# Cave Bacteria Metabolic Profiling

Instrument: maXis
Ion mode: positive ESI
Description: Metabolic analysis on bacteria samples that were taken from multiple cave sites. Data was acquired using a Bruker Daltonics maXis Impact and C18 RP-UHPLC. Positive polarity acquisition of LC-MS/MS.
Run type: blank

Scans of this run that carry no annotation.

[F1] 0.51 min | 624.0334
622.029;100
540.004;12
477.988;6
558.016;4
393.970;4
475.993;3
455.986;2
413.977;2
331.953;2
415.971;2
624.032;2

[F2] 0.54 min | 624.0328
622.029;100
540.005;11
477.989;5
558.015;4
475.993;3
393.969;3
455.986;3
624.032;2
413.976;2

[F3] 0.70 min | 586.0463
558.010;100
586.046;30
559.016;21
371.983;19
455.986;15
318.872;13
391.968;13
216.976;12
392.792;12
290.000;12
274.935;11
329.840;11
364.841;11
498.011;11
532.238;11
582.192;11
397.089;11
429.154;11
393.280;11
411.975;11
493.988;11
351.957;10
462.220;10
292.932;10
419.035;10
229.116;10
266.929;10
415.021;10

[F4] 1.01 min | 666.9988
622.027;100
623.030;19
540.004;14
351.964;8
518.000;7
624.038;7
558.005;6
277.075;6
558.402;6
622.155;6
290.932;5
477.952;5
537.585;5
168.911;5
313.200;5
353.947;5
393.970;5
600.911;5
509.952;5
135.031;4
478.032;4
527.163;4
626.351;4
341.244;4
470.047;4
477.987;4
626.287;4
476.777;4

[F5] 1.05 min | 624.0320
622.029;100
540.004;12
477.988;5
558.015;4
475.991;3
393.969;3
455.986;3
624.031;2

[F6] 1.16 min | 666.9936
622.026;100
623.031;24
540.006;23
624.035;11
558.005;10
541.008;7
97.933;7
393.966;7
389.835;7
280.963;6
147.085;6
478.254;6
306.086;6
476.577;6
626.172;5
342.861;5
191.108;5
415.971;5
479.998;5
560.014;5
325.024;5
411.166;5
292.171;5
553.000;5
567.168;5
558.111;5
331.040;5
455.998;5

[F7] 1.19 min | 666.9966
622.025;100
623.027;12
269.935;11
540.008;11
624.063;11
477.982;10
455.978;8
290.942;7
167.996;6
538.692;6
593.014;6
211.153;6
236.886;6
558.007;5
648.436;5
496.003;5
415.974;5
499.689;5
626.287;5
626.540;5
152.054;5
238.102;5
456.982;5
503.870;5
136.059;5
462.040;5
559.036;5
617.419;5

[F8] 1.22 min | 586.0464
558.019;100
586.053;23
558.089;17
559.020;16
351.986;15
287.958;14
289.987;12
139.836;11
426.178;11
285.079;10
362.915;10
373.953;10
279.037;10
525.145;10
331.963;9
310.985;9
434.992;9
228.067;9
310.151;9
402.993;9
411.986;9
129.106;9
271.096;9
342.887;9
473.852;9
508.740;9
540.983;9
218.965;9

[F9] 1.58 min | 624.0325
622.029;100
540.004;11
477.988;5
558.014;4
475.992;3
455.986;3
393.970;3
624.031;2

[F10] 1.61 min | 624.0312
622.029;100
540.005;12
477.989;5
558.015;4
393.969;3
475.992;3
455.986;3
624.032;2
413.976;2
415.970;2
331.953;2

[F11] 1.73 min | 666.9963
622.030;100
561.771;16
261.157;14
540.003;14
451.222;13
487.224;12
541.004;12
478.015;12
129.102;11
314.134;11
155.007;11
453.040;11
220.961;10
312.199;10
546.136;10
623.024;10
597.253;10
271.099;10
407.050;10
190.935;9
254.890;9
389.870;9
406.092;9
506.779;9
622.934;9
168.001;9
191.119;9
311.185;9

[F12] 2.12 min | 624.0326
622.029;100
540.005;13
477.988;5
558.015;4
393.970;3
475.991;3
624.032;3
455.986;2

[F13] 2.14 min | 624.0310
622.029;100
540.005;11
477.989;4
558.015;4
455.986;3
475.992;3
393.969;2
624.033;2
413.975;2

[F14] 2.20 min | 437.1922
437.191;100
135.103;14
435.333;12
328.110;12
353.185;12
335.904;11
279.137;11
149.090;11
277.085;11
374.099;10
339.220;10
120.882;10
261.058;10
181.995;9
225.123;9
273.168;9
319.156;9
101.949;9
297.060;9
367.801;9
305.965;8
395.230;8
235.991;8
299.002;8
217.116;8
227.960;8
232.141;8
263.134;8

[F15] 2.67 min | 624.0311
622.028;100
540.004;11
477.988;5
558.015;3
393.969;3
455.984;3
327.228;3
475.990;3
413.975;2
624.032;2
415.971;2

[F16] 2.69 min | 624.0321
622.029;100
540.005;10
477.989;5
558.014;4
327.228;4
393.970;3
475.991;2
624.032;2

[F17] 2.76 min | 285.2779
157.101;100
123.118;92
135.119;91
147.115;86
121.100;80
283.201;75
129.071;70
131.087;66
135.080;66
269.184;66
123.078;65
145.100;65
159.073;63
103.077;62
175.145;62
201.127;62
269.227;62
173.132;60
201.175;60
173.094;57
189.128;53
202.124;51
172.086;48
215.147;48
203.149;47
242.162;47
145.063;46
254.160;46

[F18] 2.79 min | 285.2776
283.205;100
107.085;42
119.084;41
135.116;37
149.131;35
147.116;34
137.127;33
161.135;31
215.141;31
171.118;31
156.090;30
177.160;29
105.069;29
169.102;28
201.126;28
213.161;27
183.117;25
187.110;25
145.100;24
161.096;24
187.149;24
143.087;23
229.199;23
163.145;23
147.078;22
253.157;21
163.111;21
242.164;20

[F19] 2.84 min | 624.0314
622.028;100
540.004;12
477.988;4
558.015;4
393.969;3
475.991;3
413.975;2
455.986;2
624.032;2

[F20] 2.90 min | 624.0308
622.028;100
540.004;10
477.988;5
558.014;4
393.969;3
475.991;3
624.031;2
455.985;2

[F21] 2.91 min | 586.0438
558.016;100
455.984;37
301.138;35
586.050;31
319.261;19
351.956;17
559.018;16
475.995;14
349.964;13
327.217;12
433.981;12
170.099;11
222.853;11
386.263;11
420.334;11
471.337;11
226.982;10
291.234;10
335.186;10
178.053;10
202.914;10
287.233;10
313.271;10
149.948;10
257.262;10
277.144;10
119.049;10
121.099;10

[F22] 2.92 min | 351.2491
170.104;100
284.293;97
309.219;74
349.191;67
167.116;65
221.112;57
179.142;56
216.914;56
140.104;54
199.143;54
171.135;51
283.210;48
287.238;48
128.031;47
137.130;46
121.099;46
223.105;45
107.088;43
122.103;43
151.038;43
233.184;43
123.113;43
125.128;43
231.073;43
313.209;43
113.081;42
46.928;40
125.095;40

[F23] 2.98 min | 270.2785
258.198;100
201.163;53
270.276;43
145.102;27
105.070;21
188.121;21
133.069;20
169.100;20
173.135;20
119.089;18
91.053;17
157.100;17
111.079;16
163.109;16
159.115;16
228.148;16
135.076;15
197.132;14
203.145;13
215.150;13
137.096;13
123.080;12
121.064;12
171.117;12
186.220;12
224.226;11
194.101;11
229.155;11

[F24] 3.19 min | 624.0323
622.029;100
540.004;13
477.988;5
558.015;4
455.985;4
475.994;3
393.970;3
624.032;3
331.954;3
413.977;2
541.007;2

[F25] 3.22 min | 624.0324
622.029;100
540.005;12
477.989;5
558.015;4
455.986;3
475.993;3
393.969;3
624.034;3
413.976;3

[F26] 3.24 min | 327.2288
327.231;100
115.964;20
246.032;17
210.883;15
233.904;14
325.208;13
215.895;12
109.099;12
109.051;11
136.946;11
150.087;11
206.915;11
256.264;11
101.058;11
119.080;11
192.870;10
223.864;10
165.110;10
147.119;10
230.875;10
202.862;10
153.127;10
116.970;9
159.991;9
179.174;9
275.053;9
310.208;9
174.864;9

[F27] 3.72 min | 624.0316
622.029;100
540.006;12
477.988;5
558.015;4
475.991;4
393.970;4
624.032;3
455.986;3
413.976;2
541.009;2
415.971;2

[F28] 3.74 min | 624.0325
622.029;100
540.005;12
558.016;5
477.988;5
624.030;3
393.970;3
475.993;3
455.986;2

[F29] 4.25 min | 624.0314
622.029;100
540.005;11
558.015;4
477.988;4
393.968;3
475.992;2
624.033;2

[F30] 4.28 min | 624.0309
622.029;100
540.004;12
558.015;4
477.988;4
475.991;4
393.969;3
